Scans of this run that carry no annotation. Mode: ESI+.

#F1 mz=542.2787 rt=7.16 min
116.070 100
136.075 38
155.081 7
183.149 22
213.086 9
217.135 8
229.156 24
284.161 10
312.158 6
337.222 18
365.217 10
408.699 7
429.730 6
437.215 9
437.713 10
485.738 15
528.282 16
528.780 7

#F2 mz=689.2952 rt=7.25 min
116.070 15
131.049 8
140.140 8
187.142 7
217.133 7
227.100 8
227.126 11
229.153 10
245.137 8
303.095 7
317.110 7
321.107 10
326.206 13
341.181 7
405.165 15
685.441 15
686.439 11
689.295 100

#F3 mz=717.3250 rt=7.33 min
111.044 1
116.070 1
120.079 1
140.146 1
173.082 1
229.151 2
244.133 1
259.079 1
282.181 1
326.208 3
355.168 1
385.143 1
441.299 1
449.194 1
473.202 1
483.220 2
572.270 1
717.329 100

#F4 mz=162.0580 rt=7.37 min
99.947 9
103.053 9
106.992 15
107.063 9
108.949 8
109.949 9
115.053 100
116.058 15
116.976 9
117.069 41
118.069 12
119.067 10
125.958 9
128.061 24
129.063 12
141.071 12
144.078 15
159.080 13

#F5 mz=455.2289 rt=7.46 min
126.102 100
127.104 13
334.182 5
352.191 10
353.195 4
394.208 7
411.238 10

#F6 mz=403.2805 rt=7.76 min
95.083 15
104.033 60
105.068 7
109.099 10
113.095 36
133.101 23
241.215 8
266.248 27
278.249 57
279.252 9
280.262 22
281.266 7
296.258 100
297.262 19
314.269 11
324.254 13
342.263 76
343.268 16

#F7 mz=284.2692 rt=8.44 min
115.052 18
117.069 8
129.069 7
155.058 11
165.069 13
191.086 66
192.093 87
193.096 23
202.078 16
203.085 38
204.091 12
205.101 24
214.216 11
220.087 100
221.091 20
235.111 11
270.053 12
284.269 11

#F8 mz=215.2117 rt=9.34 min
98.059 33
99.050 14
103.056 15
106.947 15
108.087 16
114.093 28
133.965 15
139.040 14
139.132 25
155.063 14
158.189 19
161.101 22
185.072 26
189.070 19
191.085 38
211.147 26
212.147 26
215.211 100

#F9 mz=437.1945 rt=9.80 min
95.084 7
109.100 7
243.232 5
268.263 7
299.258 83
300.261 15
303.119 7
437.194 100

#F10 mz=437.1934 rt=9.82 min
95.084 5
109.099 3
243.232 3
268.263 7
299.258 42
300.262 8
303.121 10
437.194 100

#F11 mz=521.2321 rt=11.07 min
105.032 7
211.112 11
239.107 14
267.101 10
346.083 8
373.106 7
387.122 6
387.160 5
388.131 31
389.134 6
415.154 11
430.177 100
431.181 24
432.182 5
437.138 4
479.184 5
521.233 8

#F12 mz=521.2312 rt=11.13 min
105.033 14
211.111 7
239.107 11
267.102 11
346.087 8
373.107 8
387.125 7
387.156 5
388.132 18
389.135 13
415.154 9
416.155 5
430.178 100
431.179 18
479.185 8
480.191 6
519.269 5
521.232 7

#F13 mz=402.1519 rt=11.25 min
117.056 16
120.044 15
148.021 100
149.023 10
173.042 46
206.096 21
210.067 12
219.104 16
239.106 16
243.047 76
244.051 12
254.130 12
285.094 14
310.089 20
325.109 10
326.116 9
368.164 6
369.172 15

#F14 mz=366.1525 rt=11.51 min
211.060 3
227.089 3
239.053 3
255.049 2
255.083 2
268.048 2
294.061 2
295.063 2
308.073 18
309.077 7
310.087 3
323.097 27
324.102 6
325.096 2
336.104 4
337.112 2
351.130 3
366.152 100

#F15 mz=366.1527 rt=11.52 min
227.087 2
239.052 2
241.031 1
255.085 2
267.046 2
294.054 2
308.073 18
309.076 3
310.088 2
322.089 1
323.097 27
324.100 6
325.093 1
336.105 6
337.114 3
351.128 2
366.152 100

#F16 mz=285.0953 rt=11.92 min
95.083 11
98.058 10
105.069 20
165.070 13
180.080 100
181.064 13
181.086 23
187.057 9
192.092 23
197.042 10
198.091 11
220.089 9
221.091 13
224.075 10
226.043 12
243.046 37
250.063 13
271.126 14

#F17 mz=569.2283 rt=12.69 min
127.052 2
129.103 1
146.091 2
155.097 2
158.961 2
162.907 1
181.025 2
184.891 2
226.953 3
328.009 1
371.235 1
389.051 2
405.731 2
423.186 2
455.139 2
480.147 1
552.060 1
569.229 100

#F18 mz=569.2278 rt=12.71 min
107.965 1
133.085 4
158.966 3
175.029 2
184.888 4
218.076 2
219.169 1
226.950 3
286.096 2
348.975 2
351.257 2
406.182 1
424.754 2
435.931 2
525.209 2
526.210 2
567.056 2
569.229 100

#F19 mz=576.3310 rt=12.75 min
111.043 5
119.085 100
120.088 9
133.064 15
135.079 5
263.128 19
437.362 4
531.272 7

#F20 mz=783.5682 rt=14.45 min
301.141 5
393.297 100
394.300 20
413.266 53
414.269 12

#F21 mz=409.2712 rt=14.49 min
158.967 4
171.006 20
175.035 10
189.016 44
203.900 4
301.141 100
319.152 5
406.255 6
406.344 7
407.307 5

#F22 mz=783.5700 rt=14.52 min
301.141 6
393.297 100
394.301 22
413.265 59
414.269 15

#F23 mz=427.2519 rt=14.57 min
158.964 76
164.985 57
179.001 84
180.002 21
180.981 48
194.996 79
195.997 13
196.975 16
197.012 39
198.993 17
210.990 16
213.003 13
226.953 49
229.001 12
247.063 43
263.067 18
265.073 35
427.250 100

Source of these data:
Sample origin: Photorhabdus or Xenorhabdus
MS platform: impact
Preparation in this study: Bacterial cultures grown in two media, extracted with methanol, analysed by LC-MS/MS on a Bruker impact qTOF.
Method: Bruker impact qTOF LC-MS/MS
Extract: methanol
Material: bacterial culture extract
Project: PhotoXeno Thai screen
Accession: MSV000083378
